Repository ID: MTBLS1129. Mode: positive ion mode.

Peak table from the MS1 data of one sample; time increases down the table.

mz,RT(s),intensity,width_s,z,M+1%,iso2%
476.907,216,1.0e4,2,3,72,-
714.850,216,7.2e3,2,2,77,-
667.893,216,6.9e3,2,-,-,-
706.870,216,7.2e3,2,2,94,-
236.168,217,5.4e3,5,-,-,-
687.431,217,1.3e4,2,2,68,-
149.059,217,1.3e4,2,-,-,-
118.065,217,8.7e3,66,-,-,-
464.301,217,7.1e3,2,3,69,-
465.950,217,7.0e3,2,3,58,-
199.129,217,6.0e3,1,-,-,-
646.324,218,1.5e4,2,2,112,-
646.576,218,2.1e4,2,2,47,-
279.092,218,8.8e3,18,-,-,-
272.936,218,7.7e3,5,-,-,-
861.434,218,5.8e3,2,3,137,-
709.445,219,1.2e4,2,2,76,-
478.975,219,1.1e4,2,3,70,-
480.627,219,8.6e3,2,3,61,-
371.265,219,1.0e4,18,-,-,-
703.573,219,1.7e4,21,1,38,-
493.650,220,1.2e4,2,3,72,-
731.455,220,1.0e4,2,2,76,-
495.302,220,8.8e3,2,3,76,-
725.555,220,6.4e3,26,-,-,-
737.404,221,2.2e4,2,-,-,-
737.237,221,1.8e4,2,3,104,-
884.478,221,1.6e4,2,1,20,-
508.327,221,1.6e4,2,3,61,-
737.736,221,1.2e4,2,-,-,-
509.976,221,1.2e4,1,3,67,-
753.469,221,9.1e3,2,-,-,-
704.574,221,6.3e3,8,-,-,-
884.679,221,2.0e4,2,-,-,-
884.880,221,1.7e4,2,-,-,-
885.078,221,1.2e4,2,-,-,-
885.279,221,7.1e3,2,-,-,-
884.277,221,6.9e3,2,-,-,-
158.961,221,6.5e3,55,-,-,-
737.067,221,6.3e3,3,-,-,-
523.001,222,1.6e4,2,3,75,-
524.654,222,1.2e4,2,3,78,-
775.481,222,8.6e3,2,2,90,-
537.678,223,1.7e4,2,3,85,-
539.329,223,1.2e4,2,3,75,-
797.493,223,8.5e3,2,2,84,-
815.045,224,5.7e3,2,-,-,-
552.353,224,1.8e4,2,3,77,-
814.835,224,6.0e3,2,-,-,-
554.003,224,1.3e4,2,3,75,-
783.394,224,5.7e3,2,-,-,-
783.591,225,5.8e3,2,-,-,-
567.029,225,1.9e4,2,3,90,-
337.227,225,1.0e4,2,-,-,-
841.518,225,6.4e3,2,2,90,-
130.966,225,2.0e4,125,-,-,-
568.678,225,1.4e4,2,3,87,-
326.084,225,1.3e4,2,-,-,-
837.252,226,8.6e3,3,-,-,-
863.539,226,7.5e3,2,-,-,-
581.703,226,1.8e4,2,3,89,-
583.353,226,1.3e4,2,3,76,-
837.452,226,1.2e4,2,-,-,-
837.654,226,9.9e3,2,-,-,-
837.857,226,6.2e3,2,-,-,-
762.410,226,2.7e4,2,-,-,-
773.163,226,8.9e3,2,2,60,-
789.088,226,7.0e3,3,-,-,-
918.489,226,7.0e3,2,-,-,-
946.705,226,7.0e3,2,-,-,-
853.461,226,6.6e3,2,-,-,-
780.545,226,6.5e3,8,1,50,-
853.655,226,5.8e3,2,-,-,-
946.305,226,5.7e3,2,-,-,-
918.681,226,5.7e3,3,-,-,-
653.212,226,5.6e3,2,-,-,-
922.291,226,5.5e3,2,-,-,-
761.745,227,6.3e4,2,3,116,-
913.889,227,5.9e4,2,1,16,-
914.495,227,5.4e4,2,-,-,-
762.250,227,5.2e4,2,-,-,-
761.585,227,3.0e4,3,1,46,-
914.693,227,2.5e4,2,-,-,-
913.689,227,2.1e4,2,-,-,-
768.241,227,1.7e4,2,-,-,-
921.681,227,1.4e4,2,-,-,-
762.579,227,1.4e4,3,-,-,-
921.881,227,1.3e4,2,-,-,-
768.070,227,1.2e4,3,2,84,-
921.478,227,1.1e4,2,1,31,-
922.082,227,8.5e3,2,-,-,-
773.418,227,8.2e3,2,-,-,-
788.922,227,7.5e3,2,2,51,-
765.577,227,6.9e3,2,-,-,-
946.506,227,6.8e3,2,-,-,-
596.378,227,1.7e4,2,3,95,-
598.029,227,1.2e4,2,3,99,-
767.900,227,6.6e3,2,-,-,-
658.779,227,6.3e3,2,-,-,-
385.147,228,3.2e4,2,1,14,-
612.705,228,1.1e4,2,3,85,-
907.564,228,5.8e3,2,-,-,-
611.056,228,1.6e4,2,3,88,-
461.147,228,6.6e3,2,-,-,-
625.731,229,1.7e4,2,3,88,-
627.380,229,9.7e3,2,-,-,-
272.933,229,6.8e3,8,-,-,-
231.907,229,5.9e3,5,-,-,-
628.048,229,5.5e3,2,-,-,-
732.552,229,8.6e3,23,1,48,-
844.250,230,2.8e4,3,-,-,-
844.453,230,2.6e4,2,-,-,-
844.050,230,2.4e4,2,1,20,-
844.651,230,1.5e4,2,-,-,-
640.405,230,1.3e4,2,3,91,-
843.850,230,1.0e4,2,1,78,-
642.056,230,8.5e3,2,3,104,-
758.567,230,1.6e4,25,1,45,-
851.638,230,5.5e3,2,-,-,-
655.083,230,1.2e4,2,1,25,-
656.731,230,8.5e3,2,3,91,-
655.749,230,7.5e3,2,-,-,-
497.308,230,6.2e3,2,-,-,-
398.763,230,5.6e3,24,-,-,-
496.070,230,5.5e3,2,-,-,-
495.818,230,5.4e3,2,-,-,-
669.756,231,1.0e4,2,3,111,-
671.403,231,7.9e3,2,3,90,-
508.062,231,7.4e3,2,-,-,-
507.076,231,6.6e3,1,-,-,-
508.313,231,6.4e3,2,-,-,-
784.581,231,8.0e3,17,-,-,-
754.532,231,5.6e3,8,-,-,-
506.825,231,5.5e3,2,-,-,-
866.873,232,2.5e4,2,-,-,-
867.065,232,2.4e4,2,-,-,-
866.669,232,1.8e4,2,-,-,-
867.268,232,1.3e4,2,-,-,-
684.431,232,9.8e3,2,3,107,-
519.072,232,8.2e3,2,-,-,-
866.465,232,7.2e3,2,-,-,-
519.319,232,7.8e3,2,-,-,-
517.833,232,7.6e3,2,-,-,-
393.223,232,7.4e3,3,-,-,-
686.078,232,6.2e3,2,-,-,-
817.368,232,8.8e3,3,-,-,-
530.325,233,9.8e3,2,-,-,-
529.091,233,9.2e3,2,-,-,-
528.837,233,8.7e3,2,2,64,-
699.108,233,8.6e3,2,3,96,-
530.076,233,8.3e3,2,-,-,-
701.091,233,6.4e3,2,-,-,-
541.333,233,1.0e4,2,-,-,-
541.083,233,9.8e3,2,2,71,-
540.346,233,6.2e3,2,-,-,-
540.096,234,9.4e3,2,-,-,-
551.106,234,1.2e4,2,-,-,-
552.338,234,1.2e4,2,-,-,-
552.090,234,1.0e4,2,2,74,-
781.555,234,5.6e3,6,-,-,-
550.852,234,1.0e4,2,2,74,-
728.457,234,7.7e3,2,3,96,-
985.979,234,6.0e3,4,-,-,-
723.584,234,5.4e3,4,-,-,-
782.564,235,1.3e4,14,-,-,-
562.110,235,1.3e4,2,-,-,-
561.857,235,1.1e4,2,2,81,-
563.597,235,7.9e3,2,-,-,-
638.344,235,5.9e3,7,-,-,-
780.549,235,8.8e3,7,-,-,-
573.118,235,1.7e4,2,-,-,-
834.445,235,1.7e4,11,-,-,-
574.102,235,1.2e4,2,2,77,-
834.597,235,1.0e4,6,-,-,-
783.167,235,8.2e3,2,2,101,-
574.354,236,1.5e4,2,-,-,-
572.864,236,1.4e4,2,-,-,-
678.054,236,1.1e4,2,-,-,-
678.171,236,1.1e4,4,-,-,-
783.420,236,1.0e4,3,2,66,-
678.302,236,8.5e3,5,-,-,-
819.192,236,7.9e3,2,-,-,-
575.599,236,6.9e3,2,-,-,-
626.938,236,5.8e3,2,-,-,-
627.138,236,5.7e3,2,-,-,-
723.456,236,1.4e4,3,-,-,-
775.059,236,1.3e4,4,-,-,-
775.199,236,8.8e3,2,-,-,-
774.913,236,1.8e4,5,-,-,-
584.123,236,1.7e4,2,-,-,-
585.360,236,1.6e4,2,-,-,-
583.874,236,1.5e4,2,2,78,-
585.111,236,1.3e4,2,2,86,-
834.750,236,6.5e3,4,-,-,-
787.605,236,6.4e3,3,-,-,-
595.129,236,1.9e4,2,-,-,-
596.368,236,1.7e4,2,-,-,-
723.325,236,1.6e4,8,-,-,-
594.880,236,1.5e4,2,2,94,-
781.982,236,7.6e3,2,-,-,-
272.933,236,6.2e3,2,-,-,-
596.116,237,1.5e4,2,-,-,-
787.495,237,9.5e3,1,-,-,-
595.631,237,6.2e3,1,-,-,-
597.865,237,6.0e3,1,-,-,-
606.134,237,2.5e4,2,-,-,-
607.372,237,1.9e4,2,-,-,-
605.888,237,1.8e4,3,2,88,-
774.987,237,1.6e4,3,-,-,-
802.171,237,7.6e3,2,-,-,-
606.637,237,7.2e3,2,-,-,-
607.128,237,1.7e4,2,2,72,-
608.620,237,7.9e3,2,-,-,-
783.562,237,6.8e3,4,-,-,-
787.599,237,6.2e3,5,-,-,-
703.583,237,5.7e3,5,-,-,-
617.142,238,2.6e4,2,-,-,-
760.583,238,2.5e4,18,-,-,-
618.381,238,2.2e4,2,-,-,-
616.890,238,2.2e4,2,2,78,-
618.129,238,1.7e4,2,2,75,-
781.690,238,7.5e3,3,-,-,-
619.371,238,7.3e3,2,-,-,-
612.880,238,7.0e3,2,-,-,-
817.513,238,6.7e3,1,-,-,-
948.824,238,6.5e3,2,-,-,-
618.883,238,6.2e3,1,-,-,-
841.450,238,1.8e4,5,-,-,-
891.012,238,1.0e4,5,-,-,-
885.707,238,7.9e3,3,-,-,-
628.150,238,2.8e4,2,-,-,-
629.388,238,2.2e4,2,-,-,-
627.899,238,2.1e4,2,2,92,-
629.135,238,2.0e4,2,2,93,-
841.339,238,2.0e4,3,-,-,-
630.379,238,8.9e3,2,-,-,-
507.117,238,8.6e3,2,-,-,-
629.885,238,8.0e3,1,-,-,-
832.837,238,7.7e3,2,3,86,-
631.128,238,7.7e3,3,-,-,-
831.179,238,7.2e3,2,-,-,-
506.914,238,7.0e3,2,-,-,-
742.411,238,6.7e3,2,-,-,-
594.136,238,6.7e3,1,-,-,-
831.853,238,6.5e3,2,-,-,-
885.977,238,5.5e3,4,-,-,-
639.156,239,3.1e4,2,-,-,-
514.931,239,9.7e3,2,-,-,-
847.519,239,7.4e3,2,-,-,-
508.110,239,6.2e3,1,-,-,-
640.394,239,2.6e4,2,-,-,-
638.905,239,2.4e4,2,2,89,-
640.144,239,2.1e4,2,2,90,-
515.921,239,1.4e4,2,-,-,-
641.639,239,1.1e4,2,-,-,-
639.657,239,1.1e4,2,-,-,-
845.861,239,9.6e3,2,3,117,-
640.893,239,9.2e3,2,-,-,-
516.916,239,9.1e3,2,-,-,-
516.122,239,9.0e3,2,-,-,-
634.896,239,7.9e3,2,-,-,-
847.837,239,7.3e3,2,3,96,-
512.515,239,7.2e3,1,-,-,-
514.733,239,6.7e3,1,-,-,-
842.445,239,5.7e3,4,-,-,-
650.161,239,3.8e4,2,-,-,-
651.151,239,2.4e4,2,2,94,-
650.664,239,1.3e4,2,-,-,-
523.535,239,1.0e4,2,-,-,-
645.901,239,9.1e3,2,-,-,-
641.386,239,9.0e3,2,2,93,-
651.903,239,8.9e3,2,-,-,-
785.617,239,8.8e3,3,-,-,-
515.724,239,8.7e3,2,-,-,-
521.121,239,7.6e3,2,-,-,-
651.401,240,3.0e4,2,-,-,-
649.911,240,2.6e4,2,2,104,-
524.726,240,2.2e4,2,-,-,-
523.738,240,1.7e4,2,-,-,-
652.647,240,1.7e4,2,-,-,-
524.526,240,1.6e4,2,-,-,-
524.930,240,1.3e4,1,-,-,-
652.395,240,1.1e4,2,-,-,-
860.533,240,1.1e4,2,3,144,-
521.319,240,8.9e3,1,-,-,-
523.945,240,8.7e3,2,-,-,-
525.918,240,8.4e3,2,-,-,-
781.563,240,7.5e3,5,-,-,-
399.769,240,7.3e3,22,-,-,-
862.852,240,6.8e3,2,-,-,-
525.127,240,5.8e3,1,-,-,-
661.170,240,4.6e4,2,-,-,-
662.406,240,3.9e4,2,1,32,-
660.919,240,3.1e4,2,2,103,-
662.154,240,3.0e4,2,2,87,-
533.535,240,2.9e4,2,-,-,-
533.328,240,2.3e4,2,-,-,-
533.734,240,2.2e4,2,-,-,-
532.543,240,2.1e4,2,-,-,-
532.741,240,1.8e4,2,-,-,-
532.343,240,1.5e4,2,-,-,-
661.669,240,1.4e4,2,-,-,-
875.208,240,1.3e4,1,3,111,-
530.128,240,1.3e4,1,-,-,-
662.911,240,1.3e4,2,-,-,-
529.138,240,1.1e4,2,-,-,-
533.932,240,9.4e3,1,-,-,-
876.861,240,9.3e3,1,-,-,-
529.923,240,9.0e3,1,-,-,-
530.325,240,8.1e3,1,-,-,-
798.959,240,7.8e3,3,-,-,-
529.339,240,6.6e3,1,-,-,-
658.146,240,5.7e3,1,-,-,-
672.174,240,5.0e4,2,-,-,-
673.413,240,4.2e4,2,-,-,-
673.162,240,3.2e4,2,2,98,-
671.921,240,3.2e4,2,2,106,-
541.347,240,3.1e4,2,-,-,-
542.138,240,3.0e4,2,-,-,-
542.540,240,2.6e4,2,-,-,-
541.549,240,2.0e4,2,-,-,-
663.648,240,1.7e4,2,-,-,-
672.674,240,1.7e4,2,-,-,-
890.884,240,1.5e4,2,-,-,-
673.915,240,1.4e4,2,-,-,-
537.940,240,1.4e4,2,-,-,-
542.739,240,1.2e4,2,-,-,-
663.904,240,1.2e4,1,-,-,-
688.643,240,1.1e4,4,-,-,-
667.916,240,1.0e4,2,-,-,-
656.910,240,1.0e4,2,-,-,-
538.729,240,9.2e3,2,-,-,-
535.522,240,8.8e3,1,-,-,-
542.338,241,4.1e4,2,-,-,-
541.149,241,2.3e4,2,-,-,-
674.658,241,2.2e4,2,-,-,-
889.887,241,1.6e4,2,3,124,-
891.872,241,1.5e4,2,-,-,-
538.931,241,1.5e4,2,-,-,-
674.905,241,1.4e4,2,-,-,-
537.740,241,9.4e3,2,-,-,-
808.580,241,6.2e3,10,-,-,-
279.097,241,4.9e4,3,-,-,-
683.180,241,5.9e4,2,-,-,-
551.143,241,5.0e4,2,-,-,-
550.152,241,5.0e4,2,-,-,-
684.419,241,4.1e4,2,-,-,-
682.929,241,4.0e4,2,2,94,-
550.941,241,4.0e4,2,-,-,-
684.172,241,3.7e4,2,2,87,-
551.344,241,3.3e4,2,-,-,-
552.138,241,3.3e4,2,-,-,-
550.355,241,3.2e4,2,-,-,-
549.953,241,2.9e4,2,-,-,-
551.940,241,2.6e4,2,-,-,-
685.661,241,2.2e4,2,-,-,-
683.682,241,2.1e4,2,-,-,-
904.559,241,1.9e4,2,3,143,-
551.545,241,1.5e4,2,-,-,-
550.554,241,1.4e4,2,-,-,-
684.920,241,1.4e4,2,-,-,-
678.928,241,1.3e4,3,-,-,-
906.217,241,1.3e4,2,-,-,-
906.884,241,1.2e4,3,-,-,-
547.936,241,9.8e3,2,-,-,-
552.920,241,9.2e3,2,-,-,-
678.672,241,8.2e3,2,-,-,-
670.405,241,7.1e3,2,-,-,-
695.427,242,5.8e4,2,1,33,-
559.746,242,5.7e4,2,-,-,-
560.151,242,5.5e4,2,-,-,-
559.157,242,5.0e4,2,-,-,-
558.758,242,4.6e4,2,-,-,-
693.935,242,4.6e4,2,2,111,-
695.175,242,4.2e4,2,2,97,-
560.742,242,3.6e4,2,-,-,-
705.690,242,3.1e4,2,-,-,-
560.348,242,3.0e4,2,-,-,-
694.688,242,2.9e4,2,-,-,-
921.220,242,2.4e4,2,-,-,-
919.230,242,2.3e4,2,3,152,-
695.929,242,2.2e4,2,2,88,-
559.357,242,2.1e4,2,-,-,-
690.184,242,1.3e4,2,-,-,-
690.894,242,1.1e4,3,-,-,-
564.928,242,8.9e3,2,-,-,-
775.056,242,8.3e3,3,-,-,-
550.743,242,7.3e3,2,-,-,-
907.540,242,7.2e3,2,-,-,-
541.935,242,6.6e3,2,-,-,-
567.966,242,6.7e4,2,-,-,-
706.431,242,6.4e4,2,-,-,-
567.560,242,5.4e4,2,-,-,-
704.943,242,5.3e4,2,2,115,-
706.182,242,4.9e4,2,2,100,-
569.948,242,4.5e4,2,-,-,-
569.157,242,4.0e4,2,-,-,-
696.673,242,2.8e4,2,-,-,-
564.355,242,2.7e4,2,-,-,-
933.910,242,2.6e4,2,3,182,-
